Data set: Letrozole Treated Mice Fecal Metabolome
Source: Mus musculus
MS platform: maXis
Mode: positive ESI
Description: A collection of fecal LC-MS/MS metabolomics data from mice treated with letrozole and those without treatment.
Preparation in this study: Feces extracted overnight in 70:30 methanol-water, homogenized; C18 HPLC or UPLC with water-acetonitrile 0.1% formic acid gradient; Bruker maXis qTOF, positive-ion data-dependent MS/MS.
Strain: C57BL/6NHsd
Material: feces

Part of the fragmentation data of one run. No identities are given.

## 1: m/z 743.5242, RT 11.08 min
738.5012 246
737.5045 470
680.4590 215
679.4615 523
622.4033 204
621.4170 401
564.3798 196
563.3732 500
554.8672 219
525.3495 193
506.3365 160
505.3315 463
496.3287 169
467.3023 257
448.2975 149
447.2880 358
438.2871 168
409.7691 275
389.2474 303
380.2496 235
292.2196 179
291.2129 500
273.1845 207
244.1589 306
233.1711 999
215.1440 317
197.1134 160
186.1206 439
175.1297 664
166.1239 144
159.1360 187
157.1187 327
117.0869 698
115.0716 281
108.0787 264
99.0752 226

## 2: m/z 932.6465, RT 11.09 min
932.6492 808
930.6770 363
930.1669 812
929.6652 999
929.1674 741
911.6324 116
853.5739 192
796.5476 169
795.5381 187
737.5023 363
680.4672 115
679.4584 282
621.4219 283
619.3974 121
563.3855 315
505.3354 309
503.3263 110
447.3054 251
389.2480 186
360.2451 110
331.2214 253
302.2063 481
293.2023 117
273.1852 461
255.1523 122
244.1629 456
235.1562 135
233.1702 514
215.1411 269
186.1205 238
185.1115 130
176.1324 208
175.1276 149
159.1336 211
157.1188 211
117.0847 253

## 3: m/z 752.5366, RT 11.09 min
695.4299 120
665.4105 120
651.4290 112
618.4460 131
607.3939 205
579.3675 112
528.3754 163
525.3576 109
521.3268 166
497.3215 118
463.2836 139
453.2900 123
447.2781 135
409.3038 116
406.2752 140
389.2599 110
363.2057 162
361.2240 171
337.1003 146
303.2024 114
291.2152 338
281.1914 156
233.1717 663
215.1595 186
205.1417 122
199.1520 111
191.1232 138
176.1364 113
175.1298 999
166.1189 147
159.1311 120
157.1194 580
133.0849 177
117.0873 717
115.0713 269
99.0760 200

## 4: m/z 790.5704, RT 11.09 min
737.4989 171
665.4199 146
607.4108 137
589.4009 132
563.3825 139
507.3451 141
505.3416 183
496.8260 137
483.3526 137
482.3260 209
473.8546 135
446.2293 212
445.2314 400
430.2803 137
407.3053 148
389.2461 203
371.2196 164
362.9182 160
349.2570 264
323.8987 144
313.2021 196
291.2155 249
251.1820 229
234.1777 167
233.1704 999
224.1539 146
215.1396 157
205.1378 159
186.1263 164
175.1279 676
173.1141 204
157.1191 374
118.0940 202
117.0870 748
115.0715 579
99.0760 185

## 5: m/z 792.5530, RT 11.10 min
790.9017 135
790.5956 132
790.5737 110
781.5325 105
770.8388 115
737.5046 129
709.4855 111
665.4571 103
621.4228 196
563.3734 133
554.3816 119
509.3584 98
505.3298 162
503.3063 101
488.8629 101
430.9160 116
409.2756 107
389.2657 91
349.2629 153
291.2163 176
273.1828 98
255.1590 140
233.1705 518
226.9472 112
217.1752 101
215.1438 137
205.1373 96
197.1165 190
192.1511 103
177.1083 98
175.1280 999
159.1341 241
157.1200 492
137.1054 94
117.0867 402
99.0742 224

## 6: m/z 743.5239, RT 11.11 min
741.1673 229
737.4990 350
680.4662 179
679.4591 316
621.4125 295
583.3832 169
564.3688 148
563.3716 370
506.3371 138
505.3345 565
496.3296 207
467.8123 243
467.3075 226
447.2957 354
438.2817 212
409.7653 156
389.2502 393
380.7508 162
332.2105 183
331.2220 213
313.1961 177
291.2109 316
273.1828 328
267.1740 155
244.1638 140
233.1722 801
224.1626 188
215.1538 252
186.1178 436
176.1294 159
175.1294 999
157.1196 549
118.0881 143
117.0856 527
115.0705 544
87.0388 161

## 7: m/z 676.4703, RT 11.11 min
366.1375 127
365.1325 999
338.1034 60
337.1020 531
175.1294 41

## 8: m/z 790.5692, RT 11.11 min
770.8422 169
767.5168 150
737.5052 190
704.5129 131
679.4537 142
621.4207 190
607.4042 135
603.4070 140
593.3920 136
563.3740 137
549.3723 135
505.3275 140
477.2988 146
448.2939 161
447.3291 150
445.2321 257
442.3018 128
424.2699 154
383.2561 129
292.2173 171
291.2177 216
244.1582 129
235.1564 211
233.1694 914
223.1522 150
215.1593 198
197.1116 168
186.1217 128
175.1280 999
166.1210 199
159.1304 128
157.1186 405
137.1030 379
117.0873 717
115.0693 250
101.0925 142

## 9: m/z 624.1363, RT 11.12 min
622.4139 242
621.4162 774
564.3762 182
563.3734 811
561.3555 190
545.3586 136
506.3350 264
505.3325 704
503.3142 141
496.3362 162
467.3102 131
448.2968 217
447.2889 684
425.3102 133
409.2620 157
389.2523 525
380.7472 129
371.2344 212
367.2655 155
331.2035 143
313.1952 134
293.2430 170
291.2131 360
273.1879 133
244.1639 276
233.1718 816
231.1574 125
215.1586 126
186.1208 295
176.1351 129
175.1279 999
159.1369 165
157.1222 203
137.1038 217
117.0865 631
115.0723 145

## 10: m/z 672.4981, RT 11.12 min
670.7001 154
651.4229 216
621.4095 216
619.3901 140
593.3766 242
564.3746 203
563.3750 238
535.3416 280
511.8193 160
506.3320 176
505.3275 325
482.3144 181
477.3006 180
447.2924 289
419.2596 327
409.2823 177
389.2453 226
379.2576 168
365.1364 156
361.2138 241
302.2068 143
291.2161 203
273.1852 223
244.1631 176
233.1700 973
215.1500 182
205.1408 181
201.1237 241
186.1189 181
176.1323 169
175.1290 999
157.1190 426
117.0863 677
115.0726 161
99.0754 242
89.0559 155

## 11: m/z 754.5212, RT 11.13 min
737.5043 112
709.4711 185
695.4518 110
621.4247 125
579.3784 131
563.3701 114
526.3086 116
476.8302 115
453.7839 135
449.2695 125
445.2307 153
438.2891 120
419.2560 116
389.2451 223
363.1933 138
337.1001 206
291.2140 169
281.1764 187
266.1737 133
255.1533 108
233.1726 597
223.1423 113
191.1271 136
186.1150 149
185.1147 118
177.1120 156
176.1328 175
175.1257 814
159.1347 164
157.1197 617
137.1002 185
133.0833 279
118.0886 106
117.0860 999
115.0715 209
99.0753 246

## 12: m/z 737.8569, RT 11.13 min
669.4949 129
651.4220 124
621.4122 141
579.3596 116
563.3760 179
535.3533 203
505.3340 276
477.2947 128
447.2893 123
427.2867 109
424.2679 127
419.2647 110
418.2904 144
407.2904 160
389.2495 155
349.2480 107
313.1924 149
309.2249 111
302.2089 107
291.2145 344
234.1749 246
233.1692 884
226.9515 206
216.9176 178
215.1604 145
197.1177 129
195.1479 149
180.1046 158
175.1287 999
166.1216 230
161.1128 116
159.1346 149
157.1195 417
117.0857 957
115.0713 356
99.0780 166

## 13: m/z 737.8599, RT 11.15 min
709.4755 142
695.4567 103
679.4537 184
621.4144 217
593.3905 87
563.3689 145
505.3328 215
467.3061 81
465.3424 95
447.2979 144
419.2578 87
407.2992 205
389.2459 201
371.2408 85
365.1342 85
332.2264 89
309.2250 98
292.2146 125
291.2134 334
273.1839 86
244.1606 79
233.1701 432
226.9511 94
195.1472 88
191.1228 88
177.1100 177
176.1355 78
175.1284 999
159.1319 166
158.1277 78
157.1207 263
133.0808 118
117.0868 455
115.0698 277
101.0930 116
87.0389 141

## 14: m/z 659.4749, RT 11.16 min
651.4244 113
621.4127 256
607.4015 152
546.3650 115
505.3348 283
491.3286 182
483.8141 188
482.2881 108
476.2930 140
467.2974 156
459.2825 112
436.8189 112
433.2804 121
431.2718 136
389.2612 207
350.2769 111
335.2093 215
320.2332 110
305.1575 159
291.2112 282
255.1380 159
233.1721 999
226.9543 227
215.1510 211
210.1166 171
206.1353 107
186.1216 261
185.1127 194
179.1124 235
177.1070 270
175.1317 816
158.1285 130
157.1169 231
133.0771 118
117.0849 493
115.0714 214

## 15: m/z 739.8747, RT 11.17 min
737.5005 428
732.5344 165
725.4684 169
680.4612 248
679.4680 290
641.4428 153
637.4079 184
622.4232 133
621.4160 278
563.3648 198
505.3256 249
477.2978 133
447.2858 422
389.2500 165
351.2215 133
349.2586 264
302.7038 159
302.2043 189
293.2024 136
291.2127 494
273.1839 372
244.1649 220
233.1712 999
215.1572 210
197.1108 182
195.1445 144
191.1224 136
186.1198 189
176.1328 164
175.1298 953
159.1364 177
157.1172 730
117.0871 905
115.0695 396
101.0916 339
99.0749 192

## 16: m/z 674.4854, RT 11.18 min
651.4299 331
621.4233 240
593.3879 248
563.3744 342
535.3398 297
505.3304 329
477.3038 326
453.7870 185
453.2882 202
447.2902 348
438.2896 150
424.2699 160
419.2611 416
407.2995 125
390.2554 128
389.2471 220
365.1332 974
337.1042 562
291.2132 383
288.1897 140
244.1613 128
234.1761 153
233.1712 741
226.9473 213
215.1382 180
205.1399 154
197.1102 134
186.1210 278
175.1282 999
172.1062 266
157.1192 350
157.0977 123
147.0978 164
117.0870 898
115.0717 365
99.0752 279

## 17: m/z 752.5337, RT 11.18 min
752.5274 122
739.4873 192
737.5090 167
706.4879 119
565.3566 130
563.3649 118
519.3277 197
479.2721 133
447.2828 143
433.2824 135
425.2557 183
421.2319 148
407.2975 200
349.2502 130
341.2168 134
337.1046 173
311.2163 182
291.2156 309
273.1988 191
255.1567 116
237.1574 139
233.1720 999
219.1537 122
215.1634 121
202.1175 116
197.1111 148
194.1175 144
191.1284 120
186.1251 151
177.1093 150
175.1279 793
157.1188 590
117.0864 610
115.0704 395
99.0744 155
87.0399 118

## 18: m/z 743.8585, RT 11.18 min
741.4979 416
741.1628 309
740.8235 305
738.5064 297
737.5120 263
680.4616 192
679.4528 362
621.4125 366
564.3791 257
563.3770 421
561.3495 192
505.3330 452
496.3313 284
467.3032 210
447.2901 440
438.2821 311
409.2607 231
389.2539 368
380.2418 331
371.2382 328
349.2548 284
331.2247 184
322.1994 162
291.2090 255
273.1850 212
244.1604 313
233.1715 859
215.1435 422
191.1257 184
186.1228 187
176.1298 206
175.1291 999
157.1198 341
117.0856 629
115.0710 307
99.0744 176

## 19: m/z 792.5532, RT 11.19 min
767.5156 178
679.4633 192
670.4984 150
651.4294 199
593.3738 196
565.8904 166
563.3774 195
547.3568 147
523.3837 153
505.3223 189
488.3366 174
477.2969 286
427.2895 163
419.2636 168
415.2585 199
409.2603 172
361.2230 153
353.2409 174
349.2552 206
291.2121 403
273.1854 229
263.1862 168
233.1726 999
226.9495 190
215.1614 338
204.1513 197
186.1216 238
185.1098 150
177.1132 203
175.1278 846
159.1342 229
157.1184 503
117.0871 815
115.0698 321
101.0916 194
99.0758 149

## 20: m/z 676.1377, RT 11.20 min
366.1363 139
365.1337 999
338.1075 61
337.1022 522
233.1721 58
175.1297 72
117.0879 60

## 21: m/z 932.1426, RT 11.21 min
932.1476 999
930.1668 374
929.6683 415
929.1639 451
928.1885 67
796.5481 76
795.5270 97
737.4958 160
681.4583 68
680.4596 117
679.4517 147
621.4161 188
619.3945 70
563.3640 136
505.3494 165
414.2780 78
389.2638 66
360.7486 69
331.2198 91
302.2053 143
291.2100 114
273.1856 144
261.1446 74
244.1696 151
226.9472 120
215.1383 69
206.1342 98
187.1142 92
186.1203 272
175.1309 126
157.1181 145
157.0987 87
133.0798 78
117.0865 101
115.0727 145
99.0760 67

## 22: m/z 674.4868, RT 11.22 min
652.4333 197
651.4357 273
621.4203 507
563.3760 197
535.3420 327
505.3366 466
482.3138 191
477.3010 499
447.2898 619
433.2801 279
424.7635 196
424.2685 304
419.2636 355
390.2516 182
389.2516 531
380.2455 212
365.1328 999
361.2146 336
337.1061 638
313.1972 171
291.2173 356
273.1838 275
233.1729 771
230.1465 216
226.9466 260
215.1608 276
215.1466 175
201.1270 190
195.1464 204
186.1199 249
175.1294 815
172.1049 200
157.1188 659
117.0871 981
115.0726 563
87.0391 194

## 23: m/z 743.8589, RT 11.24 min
741.8380 377
741.5009 555
741.1664 922
740.8211 547
737.5045 553
680.4680 219
679.4634 749
621.4156 443
563.3743 555
554.8738 277
506.3350 249
505.3365 635
496.3250 222
467.3050 253
447.2878 514
438.2901 314
429.2761 222
389.2543 340
380.2449 312
371.2371 234
367.2700 236
362.9192 222
302.2105 225
273.1872 225
233.1721 999
226.9469 263
215.1438 397
186.1215 413
176.1320 263
175.1277 570
159.1323 317
157.1183 623
137.1019 235
133.0817 333
117.0878 702
115.0726 444

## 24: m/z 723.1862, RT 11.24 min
721.4603 211
709.4631 180
695.4406 138
681.4508 151
651.4388 166
621.4193 252
555.3495 181
505.3359 162
469.3361 166
465.3399 142
449.2773 153
447.2908 267
431.9456 176
381.1020 329
373.2493 163
349.2586 171
331.2172 144
291.2104 290
235.1639 218
234.1751 188
233.1707 692
226.9462 204
224.1647 192
215.1578 142
205.1404 219
197.1109 232
191.1278 222
177.1111 213
175.1285 999
172.1042 148
133.0833 142
117.0868 548
115.0692 297
108.0816 206
101.0932 215
99.0763 316

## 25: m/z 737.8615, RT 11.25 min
679.4529 197
667.4225 128
621.4191 192
563.3733 255
535.3438 121
521.3290 164
505.3328 123
477.3055 145
448.3080 124
447.2927 175
435.2554 142
407.2973 141
355.2250 112
349.2580 186
302.2005 120
291.2125 378
273.1875 234
244.1689 165
239.1445 119
234.1752 274
233.1732 854
226.9493 186
215.1600 278
214.1317 158
197.1122 252
186.1246 191
177.1087 128
176.1315 199
175.1302 999
173.1125 121
157.1181 316
137.1038 131
117.0867 731
115.0726 360
101.0925 132
99.0763 334

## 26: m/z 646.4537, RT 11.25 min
644.6862 58
643.7669 59
621.4131 136
612.4155 50
564.3913 60
563.3652 156
511.9993 47
506.3431 49
505.3294 142
503.3234 54
468.3079 50
467.8105 73
467.3045 75
448.3015 98
447.2913 137
445.2940 57
438.2965 47
429.2707 88
409.2671 47
389.2552 175
380.7451 53
371.2384 85
365.1255 54
338.1051 72
337.1038 999
331.2021 95
291.2206 75
273.1833 94
271.1786 54
235.1556 62
234.1737 54
233.1722 244
177.1172 68
175.1306 391
157.1199 128
117.0883 298

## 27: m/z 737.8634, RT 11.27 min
720.5120 117
679.4629 328
622.4138 113
621.4238 139
609.3776 158
579.3749 110
563.3752 130
551.3441 153
505.3389 180
491.3123 107
447.2950 225
438.7906 131
367.2675 140
291.2142 371
239.1487 129
233.1735 930
230.1509 114
223.1460 158
215.1658 178
206.1372 116
197.1094 122
177.1132 190
176.1329 147
175.1315 946
165.0975 124
159.1347 171
158.1220 120
157.1185 395
137.1043 207
133.0825 144
118.0897 119
117.0875 999
115.0732 272
99.0767 315
89.0552 103
87.0388 172

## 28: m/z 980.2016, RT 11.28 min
980.2059 999
978.2292 361
977.7314 221
977.1677 87
969.7187 158
840.5775 97
834.6260 93
795.5225 115
743.0272 90
582.9323 146
544.4054 85
527.3939 85
514.3834 93
513.4064 171
498.3357 89
464.6642 97
430.9195 111
407.3003 195
389.2961 96
379.7836 98
349.2592 97
331.2459 88
324.7158 84
295.2078 87
244.1625 190
237.1668 123
233.1755 285
215.1614 107
175.1300 334
173.1119 166
157.1215 133
157.0899 85
133.0827 176
117.0875 232
115.0730 165
101.0926 163

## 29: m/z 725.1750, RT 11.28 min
722.4861 219
709.4646 300
623.4029 258
621.4123 207
579.3677 263
563.3831 215
549.3633 250
547.3521 200
506.3376 190
505.3372 261
497.3238 192
472.8363 182
467.8100 212
466.8082 185
449.2979 186
447.3016 278
438.2884 187
431.2769 201
419.2518 360
395.7534 206
391.2354 238
389.2533 193
387.2247 238
361.2173 322
291.2158 295
259.1744 267
233.1717 520
215.1455 290
206.1336 195
186.1240 428
177.1113 185
175.1303 999
157.1205 473
117.0874 965
115.0740 212
99.0751 334

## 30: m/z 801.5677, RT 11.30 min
799.8633 154
799.5427 132
796.5529 210
795.5551 152
738.5104 124
737.5097 121
727.4423 120
679.4683 279
621.4101 157
563.3828 225
505.3350 210
496.8298 159
496.3243 152
448.2972 138
447.2918 166
389.2502 174
380.2436 169
349.2565 174
331.2280 121
309.2261 145
302.2129 206
291.2172 152
273.1906 170
247.8264 138
244.1722 126
235.1621 230
233.1736 999
215.1566 288
206.1367 126
186.1229 252
175.1304 755
157.1176 341
137.1063 132
117.0872 941
115.0721 314
99.0758 219

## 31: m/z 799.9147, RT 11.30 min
797.5129 157
795.5507 242
738.5051 153
737.4998 198
679.4642 183
677.4448 205
640.9406 136
621.4166 352
583.8977 136
563.3881 168
525.8466 140
505.3344 333
467.3006 182
447.2954 242
425.3191 134
407.3002 157
389.2520 264
367.2738 137
351.7209 145
302.2023 186
291.2125 236
273.1846 248
267.1739 184
234.1753 200
233.1723 999
215.1596 158
197.1140 161
186.1240 237
176.1331 148
175.1307 847
159.1336 209
157.1191 801
133.0852 291
117.0860 720
115.0721 311
99.0765 171

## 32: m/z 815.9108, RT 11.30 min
815.9045 250
813.9167 269
813.5339 140
807.5940 173
793.5621 166
737.5120 132
726.4758 158
664.4633 164
662.4781 170
572.8928 129
535.3370 138
506.8201 136
503.3199 142
493.2993 152
447.2773 172
391.2375 127
366.1333 141
349.2513 159
331.2443 170
329.8918 133
317.2021 170
311.2054 131
305.2118 162
291.2168 326
233.1712 824
226.9507 384
197.1265 130
196.1059 131
195.1164 130
186.1217 151
185.1167 133
175.1284 999
157.1188 759
137.1058 125
133.0821 332
117.0865 959

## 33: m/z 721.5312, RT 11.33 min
709.4664 163
681.4418 211
652.4227 137
651.4324 132
623.4016 130
593.3901 213
535.3389 133
525.3499 123
521.3331 128
505.3333 157
503.3196 139
491.3173 184
465.3397 130
449.2665 136
447.2923 142
417.2623 127
391.2296 182
389.2439 220
365.1459 127
349.2524 233
337.1021 138
291.2136 231
244.1604 160
235.1518 156
233.1718 779
223.1504 131
215.1603 140
197.1129 290
176.1324 121
175.1293 999
158.1241 135
157.1193 436
117.0883 746
115.0711 354
99.0769 149
87.0401 158

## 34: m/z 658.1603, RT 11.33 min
655.6900 128
621.4176 238
607.4038 437
564.3685 138
563.3790 261
561.3632 117
549.3600 404
547.3497 202
505.3319 193
491.3176 289
489.3123 137
465.3393 159
460.2972 201
447.2966 313
433.2744 197
431.2760 196
418.2906 127
390.2549 156
389.2534 282
375.2299 256
295.2014 138
291.2143 244
273.2000 151
244.1632 148
234.1737 222
233.1727 833
216.9223 122
215.1642 233
206.1362 115
204.1480 119
186.1243 282
175.1297 999
157.1214 318
117.0873 716
115.0716 362
99.0748 208

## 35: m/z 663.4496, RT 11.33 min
663.4515 999
621.4238 282
607.4007 240
563.3773 424
550.3656 239
549.3643 164
518.3345 148
505.3266 271
492.3275 150
491.3156 234
467.3053 185
460.2963 133
447.2932 354
438.2854 142
433.2764 333
409.2685 188
402.2737 130
389.2464 379
380.2497 324
375.2310 126
373.2328 167
371.2350 169
337.0967 158
291.2159 151
277.2004 128
266.1733 128
233.1728 278
226.9460 130
215.1434 149
186.1233 219
175.1295 642
158.1213 139
157.1192 244
117.0862 355
115.0709 174
99.0758 185

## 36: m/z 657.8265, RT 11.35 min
621.4230 252
616.4728 146
607.3945 138
583.4016 139
564.3804 143
563.3782 327
549.3674 242
505.3347 281
492.3292 155
491.3130 246
448.2902 139
447.2892 368
434.2815 127
433.2785 209
429.2821 134
389.2521 359
375.2355 208
371.2388 134
340.1136 129
339.1070 194
331.2014 142
317.1916 156
313.1960 171
291.2177 195
234.1747 204
233.1714 720
186.1171 136
177.1097 137
175.1310 999
157.1169 426
117.0872 661
115.0724 206
108.0791 189
101.0923 126
99.0765 158
87.0391 151

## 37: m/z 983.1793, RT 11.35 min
983.1751 896
981.1964 380
980.6912 499
980.2952 111
980.1974 999
979.6977 90
897.6241 126
737.5112 160
723.4741 78
665.4788 90
558.4112 119
557.4329 111
550.3697 80
513.3976 203
491.3120 78
488.3151 80
389.2500 101
360.2582 79
331.2372 96
302.7002 121
295.2108 77
273.1863 176
262.2076 88
244.1673 84
233.1721 271
226.9474 123
219.1370 88
215.1618 200
208.1364 76
201.0978 81
175.1296 228
161.1147 87
157.1192 298
117.0901 204
111.1106 82
101.0911 126

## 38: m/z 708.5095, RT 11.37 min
366.1373 236
365.1340 999
233.1709 96
226.9490 41
157.1214 44
117.0877 108

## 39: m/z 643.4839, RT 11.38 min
622.4216 253
621.4191 671
619.4176 141
564.3759 140
563.3796 681
525.3447 171
506.3412 226
505.3370 764
503.3078 135
467.3081 222
448.2980 173
447.2908 750
438.2846 195
409.2708 149
390.2485 142
389.2501 704
387.2317 131
380.7380 136
380.2484 206
351.2228 158
349.2526 137
337.1021 227
313.1985 276
291.2179 431
273.1867 131
234.1760 160
233.1720 843
215.1416 296
195.1470 140
186.1212 299
175.1287 999
159.1341 207
157.1190 195
137.1051 180
117.0868 708
115.0712 252

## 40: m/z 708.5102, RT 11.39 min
366.1378 206
365.1352 999
233.1740 118
175.1314 87
157.1185 61
117.0869 77
